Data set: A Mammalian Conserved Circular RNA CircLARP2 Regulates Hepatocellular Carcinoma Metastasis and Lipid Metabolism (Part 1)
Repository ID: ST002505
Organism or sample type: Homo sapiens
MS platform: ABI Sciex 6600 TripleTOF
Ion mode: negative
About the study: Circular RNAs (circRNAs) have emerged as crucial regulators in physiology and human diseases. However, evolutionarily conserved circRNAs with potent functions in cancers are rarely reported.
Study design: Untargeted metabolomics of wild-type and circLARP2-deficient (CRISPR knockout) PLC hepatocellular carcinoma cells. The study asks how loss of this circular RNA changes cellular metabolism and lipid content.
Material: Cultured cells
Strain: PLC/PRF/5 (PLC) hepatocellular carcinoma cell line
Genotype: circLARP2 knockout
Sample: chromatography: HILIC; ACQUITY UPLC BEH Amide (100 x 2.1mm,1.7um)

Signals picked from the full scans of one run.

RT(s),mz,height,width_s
568,683.265,1.4e3,11
568,293.995,1.4e3,14
569,296.035,1.2e3,2
569,204.034,1.2e3,12
570,239.015,1.1e3,6
570,482.103,1.8e3,4
571,293.992,1.3e3,3
572,173.009,3.7e3,10
573,482.099,1.5e3,4
573,402.996,1.8e3,4
573,372.967,1.0e3,2
573,221.059,2.4e3,8
574,217.002,1.7e3,7
577,145.099,1.7e3,7
578,154.062,8.7e3,48
579,166.983,1.5e3,24
580,172.957,3.2e3,17
580,154.947,4.7e3,16
582,136.936,2.0e3,18
583,680.035,1.1e3,24
584,194.905,3.1e3,36
585,265.149,1.2e3,23
589,556.000,2.8e3,27
595,283.263,2.0e3,16
600,233.154,1.1e3,21
600,283.261,2.1e3,3
608,121.028,1.3e3,11
610,250.144,1.2e3,13
610,258.919,2.4e3,12
614,188.939,1.5e3,36
616,248.972,3.6e3,50
620,283.263,2.4e3,29
620,172.957,1.5e3,8
622,255.232,3.2e3,41
624,219.174,1.3e3,25
624,119.947,1.6e3,30
624,220.146,1.3e3,12
624,258.919,1.2e3,6
625,265.147,1.6e3,13
626,94.980,6.9e3,54
627,219.177,1.3e3,1
627,75.962,1.7e3,46
627,158.126,1.4e3,8
627,152.035,1.3e3,27
628,172.957,2.0e3,35
628,154.947,3.1e3,29
628,119.017,1.5e3,27
629,233.154,3.0e3,28
629,219.174,1.7e3,4
629,220.148,1.2e3,2
629,283.260,2.3e3,2
629,117.928,1.2e3,6
629,96.960,1.6e3,16
629,152.032,1.0e3,1
630,248.971,3.5e3,23
631,219.177,1.5e3,2
631,180.033,3.2e3,16
631,196.010,1.1e3,6
632,134.896,1.2e3,2
632,283.261,2.5e3,3
632,265.147,1.9e3,4
632,136.936,1.8e3,33
632,117.929,1.0e3,4
634,255.232,3.4e3,6
634,185.154,2.3e3,24
634,78.967,1.1e3,31
635,220.147,1.2e3,12
635,183.006,1.2e3,3
635,231.942,1.1e3,6
635,134.894,1.8e3,37
636,138.019,2.5e3,38
636,219.174,1.8e3,11
636,152.033,1.2e3,3
636,77.969,1.5e3,40
638,223.027,1.1e3,6
639,152.036,1.4e3,9
639,119.018,1.2e3,1
639,114.935,1.5e3,27
639,158.128,1.4e3,1
640,183.138,2.2e3,30
640,233.154,3.1e3,7
640,185.155,2.2e3,3
640,199.169,2.0e3,30
640,136.934,1.1e3,2
641,119.945,1.1e3,2
642,185.152,2.4e3,8
642,146.964,6.7e3,4
642,231.942,1.4e3,10
642,183.003,1.2e3,7
643,141.017,1.6e3,6
643,219.177,1.3e3,2
643,166.052,1.2e3,13
643,233.152,2.7e3,3
643,117.927,1.4e3,17
643,265.151,1.9e3,2
644,220.145,1.7e3,3
644,114.935,1.6e3,7
644,141.015,1.3e3,4
645,250.144,1.8e3,31
645,219.174,1.7e3,9
645,154.947,2.8e3,18
645,196.011,1.6e3,19
645,135.971,3.5e3,53
645,255.234,3.3e3,7
646,152.035,1.5e3,11
646,255.230,3.4e3,4
647,119.947,1.4e3,21
647,138.020,2.1e3,7
649,89.024,2.0e3,33
649,231.941,1.3e3,6
649,183.005,1.3e3,4
649,119.016,1.2e3,7
650,141.018,1.6e3,4
650,227.202,1.2e3,16
650,213.184,1.1e3,6
650,220.146,1.4e3,8
651,158.126,1.9e3,17
651,172.142,1.2e3,27
651,138.017,2.1e3,2
652,152.037,1.5e3,2
652,136.936,1.4e3,6
652,183.004,1.4e3,5
653,135.043,1.1e3,4
653,141.016,1.7e3,6
653,283.263,2.7e3,33
654,152.035,1.3e3,5
655,231.943,1.3e3,7
655,180.033,4.0e3,26
656,134.892,1.1e3,2
656,248.972,3.3e3,9
656,183.006,1.4e3,8
657,250.144,1.7e3,11
657,196.009,1.5e3,6
657,219.174,1.2e3,4
657,185.155,2.8e3,16
658,255.236,3.4e3,3
658,77.970,1.1e3,23
658,265.147,2.4e3,30
659,119.017,1.3e3,17
659,119.947,1.2e3,14
659,152.033,1.4e3,3
659,172.957,1.6e3,8
660,114.935,1.9e3,28
660,219.176,1.8e3,8
660,141.016,1.6e3,4
661,172.146,1.1e3,2
661,152.036,1.8e3,2
661,250.142,1.7e3,4
662,129.091,1.5e3,30
662,158.128,1.4e3,4
662,223.027,1.1e3,4
662,79.956,1.3e3,6
663,231.941,1.4e3,3
663,199.169,2.7e3,31
663,265.145,2.2e3,3
663,141.018,1.4e3,2
663,75.009,1.2e3,6
664,248.970,2.9e3,5
665,129.093,1.8e3,5
665,154.947,2.1e3,7
665,117.928,1.7e3,33
666,250.144,1.8e3,3
666,219.173,1.8e3,5
666,136.936,1.2e3,25
666,255.232,4.2e3,16
666,185.154,4.1e3,11
666,134.896,1.5e3,5
666,248.972,3.1e3,11
666,141.016,1.7e3,12
667,172.957,1.6e3,10
667,60.993,1.2e3,15
667,283.264,2.7e3,7
667,227.201,1.5e3,13
667,231.943,1.6e3,12
669,219.176,1.5e3,3
669,265.147,2.6e3,4
670,129.092,1.6e3,6
670,283.261,2.9e3,2
671,220.146,1.8e3,7
671,255.231,3.7e3,8
671,227.204,1.1e3,4
671,135.971,3.7e3,14
672,134.894,1.4e3,16
672,213.184,1.0e3,5
672,248.973,3.2e3,4
672,219.171,1.2e3,4
672,199.170,2.9e3,49
673,135.970,3.4e3,10
673,185.154,3.3e3,12
673,265.147,2.4e3,7
673,183.139,2.8e3,45
674,141.019,1.4e3,3
674,219.176,1.6e3,5
675,166.050,1.4e3,19
675,73.030,1.1e3,4
675,196.010,2.0e3,17
675,183.004,1.5e3,6
676,129.091,1.8e3,9
676,255.234,3.6e3,2
676,248.970,2.9e3,2
676,62.986,1.8e3,32
676,87.009,1.3e3,2
676,227.200,1.1e3,2
676,171.139,7.9e3,65
677,283.263,3.3e3,13
677,141.923,1.8e3,40
677,227.204,1.1e3,1
677,166.014,1.1e3,9
678,223.028,1.3e3,17
678,149.024,1.2e3,23
678,158.126,1.9e3,22
679,231.945,1.5e3,3
680,227.203,1.1e3,2
680,196.009,1.4e3,2
681,180.033,5.4e3,35
681,220.146,1.9e3,10
681,129.093,1.3e3,3
682,138.019,2.7e3,9
682,233.154,3.4e3,58
682,265.149,2.3e3,5
682,231.942,1.6e3,15
683,138.022,3.0e3,5
683,199.172,2.2e3,2
683,213.186,1.2e3,11
683,79.957,1.4e3,6
684,219.178,1.5e3,1
684,172.143,1.2e3,4
684,135.973,3.4e3,2
684,227.198,1.2e3,2
684,117.928,1.7e3,8
685,129.092,1.6e3,4
685,141.920,1.4e3,2
685,219.174,1.3e3,3
686,219.177,1.4e3,3
686,166.018,1.4e3,2
686,152.035,1.8e3,34
686,114.935,1.6e3,33
686,185.157,2.7e3,3
686,223.028,1.2e3,13
686,166.051,1.1e3,10
687,255.233,3.6e3,10
687,250.145,2.0e3,4
687,73.029,6.0e3,8
688,166.055,1.0e3,3
688,255.231,3.7e3,13
688,283.264,2.6e3,4
688,166.013,1.1e3,4
689,183.005,1.5e3,12
689,220.150,1.6e3,5
690,138.018,2.8e3,2
690,136.935,1.2e3,4
690,265.147,2.5e3,19
690,283.267,2.2e3,2
690,220.145,1.6e3,11
691,248.971,3.3e3,17
691,250.146,1.6e3,4
691,213.185,1.2e3,8
692,171.139,8.4e3,29
692,231.941,2.1e3,4
692,158.126,1.9e3,34
692,227.201,1.4e3,8
692,172.146,1.0e3,2
692,121.029,6.3e3,82
692,183.140,2.3e3,3
692,129.092,1.8e3,26
693,96.960,2.9e3,24
693,180.033,4.6e3,6
693,283.262,2.6e3,19
693,172.142,1.5e3,13
694,137.025,1.2e3,7
694,250.144,1.7e3,6
694,227.203,1.2e3,3
694,196.010,1.6e3,2
694,119.948,1.2e3,5
696,172.960,1.8e3,3
696,248.972,2.5e3,1
696,231.945,1.6e3,2
696,219.174,1.3e3,8
698,172.957,2.1e3,12
698,149.024,1.5e3,15
698,248.968,2.2e3,2
698,183.002,1.3e3,3
698,183.138,2.3e3,6
699,134.896,1.7e3,3
699,227.201,1.3e3,9
699,136.937,1.5e3,14
699,141.924,1.3e3,2
699,196.011,1.3e3,7
699,239.127,1.1e3,6
700,152.034,1.1e3,1
700,180.034,3.8e3,7
701,255.234,3.8e3,4
701,250.143,1.7e3,5
701,172.958,1.9e3,4
703,219.176,1.3e3,4
703,241.215,1.0e3,4
704,180.036,3.5e3,2
704,248.971,2.6e3,7
704,213.183,1.2e3,2
704,232.922,1.5e3,7
704,196.008,1.0e3,5
706,250.146,1.9e3,4
706,78.959,1.1e3,1
706,119.946,1.6e3,29
706,152.035,1.5e3,6
706,114.934,1.4e3,4
708,138.020,2.5e3,20
708,231.942,1.9e3,10
708,172.960,1.6e3,3
708,166.051,1.2e3,6
708,172.957,1.7e3,10
708,141.923,1.5e3,8
708,79.958,1.0e3,19
708,152.034,1.7e3,11
708,220.149,1.5e3,2
709,166.016,1.0e3,4
709,239.125,1.2e3,6
710,220.145,1.7e3,4
710,119.949,1.4e3,2
710,250.142,1.4e3,1
710,232.925,1.3e3,5
710,233.154,2.8e3,6
710,232.921,1.4e3,8
710,141.926,1.3e3,1
710,265.143,1.8e3,1
710,172.956,1.3e3,1
710,223.028,1.2e3,6
711,255.235,3.3e3,2
711,114.937,1.3e3,4
711,183.004,1.3e3,14
711,219.171,1.2e3,1
711,204.924,1.1e3,4
712,283.263,2.2e3,3
712,138.018,2.9e3,5
712,199.167,2.0e3,4
713,171.139,7.1e3,7
713,250.144,1.6e3,5
713,219.174,1.3e3,3
713,196.007,1.1e3,2
713,114.932,1.1e3,3
714,149.024,1.2e3,6
714,227.201,1.1e3,8
715,233.156,2.4e3,4
716,220.150,1.7e3,2
716,265.145,1.6e3,3
718,138.021,2.4e3,2
